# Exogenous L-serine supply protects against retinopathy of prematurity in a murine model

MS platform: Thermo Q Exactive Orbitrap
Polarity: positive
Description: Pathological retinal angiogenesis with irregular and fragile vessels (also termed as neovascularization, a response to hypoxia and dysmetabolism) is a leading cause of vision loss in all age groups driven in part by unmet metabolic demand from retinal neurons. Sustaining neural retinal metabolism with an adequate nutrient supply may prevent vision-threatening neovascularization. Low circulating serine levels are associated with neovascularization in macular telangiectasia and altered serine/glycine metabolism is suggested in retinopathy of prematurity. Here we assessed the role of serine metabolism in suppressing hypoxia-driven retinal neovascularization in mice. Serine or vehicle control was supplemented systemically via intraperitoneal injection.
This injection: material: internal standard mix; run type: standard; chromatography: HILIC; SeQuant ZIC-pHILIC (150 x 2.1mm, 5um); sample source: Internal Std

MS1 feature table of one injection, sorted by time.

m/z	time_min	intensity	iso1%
273.0392	10.67	6.7e3	-
69.8994	10.67	6.2e3	-
74.1087	10.69	8.6e3	-
135.1013	10.69	7.3e3	-
163.0749	10.69	6.8e3	-
416.3723	10.69	6.8e3	-
182.1647	10.71	9.9e3	-
203.1384	10.71	8.5e3	-
200.0731	10.71	7.7e3	-
176.9610	10.71	6.9e3	-
225.0319	10.76	5.9e4	-
74.0791	10.76	2.3e4	-
82.0522	10.76	1.8e4	-
219.0677	10.76	1.4e4	-
241.0494	10.76	1.2e4	-
242.0835	10.76	1.2e4	-
88.4669	10.76	1.1e4	-
143.0813	10.76	9.3e3	-
353.8693	10.76	8.8e3	-
160.0397	10.76	8.7e3	-
221.9253	10.76	8.2e3	-
187.1697	10.76	7.0e3	-
222.0242	10.76	6.9e3	-
91.6856	10.76	6.7e3	-
115.5481	10.76	6.2e3	-
194.1017	10.76	6.1e3	-
144.0659	10.78	5.1e4	-
70.0657	10.78	3.3e4	-
122.4600	10.78	1.1e4	-
182.0215	10.78	1.0e4	-
78.3656	10.78	9.7e3	-
684.4278	10.78	9.1e3	-
134.0092	10.78	8.9e3	-
69.8999	10.78	8.4e3	-
629.1051	10.78	8.3e3	-
100.6559	10.78	8.2e3	-
279.6007	10.78	7.6e3	-
905.9110	10.78	7.4e3	-
157.2749	10.78	6.9e3	-
78.3340	10.78	6.8e3	-
84.7438	10.78	6.3e3	-
200.0609	10.80	4.1e4	-
229.0675	10.80	1.8e4	-
289.1451	10.80	1.8e4	-
73.0605	10.80	1.7e4	-
104.0740	10.80	1.7e4	-
84.7428	10.80	1.1e4	-
206.0401	10.80	1.0e4	-
78.3651	10.80	1.0e4	-
721.6437	10.80	8.9e3	-
115.5490	10.80	8.3e3	-
134.0095	10.80	8.2e3	-
462.2014	10.80	7.6e3	-
88.4667	10.80	7.0e3	-
78.3652	10.80	6.9e3	-
122.4554	10.80	6.7e3	-
145.0130	10.82	4.0e4	-
324.8447	10.82	2.2e4	-
227.0300	10.82	2.1e4	-
120.0779	10.82	1.3e4	-
74.1084	10.82	9.2e3	-
134.0810	10.82	8.1e3	-
116.0819	10.82	7.2e3	-
240.0039	10.82	6.4e3	-
219.8985	10.85	1.5e4	-
69.9000	10.85	8.6e3	-
156.9613	10.85	8.5e3	-
105.9536	10.87	4.6e4	-
325.0422	10.87	1.9e4	-
97.0288	10.87	8.6e3	-
385.1774	10.87	6.4e3	-
141.0655	10.89	8.2e3	-
147.0218	10.91	1.7e4	-
664.1147	10.91	1.7e4	-
174.1120	10.91	8.0e3	-
194.0484	10.94	2.5e4	-
151.0290	10.94	1.3e4	-
332.5604	10.94	1.3e4	-
140.9587	10.94	1.0e4	-
205.9902	10.96	5.1e4	-
154.0430	10.96	1.1e4	-
249.9538	10.96	1.1e4	-
148.0156	10.96	8.8e3	-
187.1436	10.96	6.4e3	-
227.9720	10.96	6.1e3	-
139.0264	10.98	6.5e3	-
299.9634	10.98	6.4e3	-
154.0857	10.98	6.4e3	-
107.0745	10.98	6.2e3	-
105.9535	11.00	5.0e4	-
157.1331	11.00	2.7e4	-
174.0865	11.00	1.8e4	-
278.9023	11.00	1.5e4	-
227.1131	11.00	8.0e3	-
203.1384	11.00	7.5e3	-
113.0347	11.00	7.4e3	-
294.8761	11.00	6.2e3	-
98.0716	11.03	3.5e4	-
112.0870	11.03	2.2e4	-
140.0815	11.03	1.2e4	-
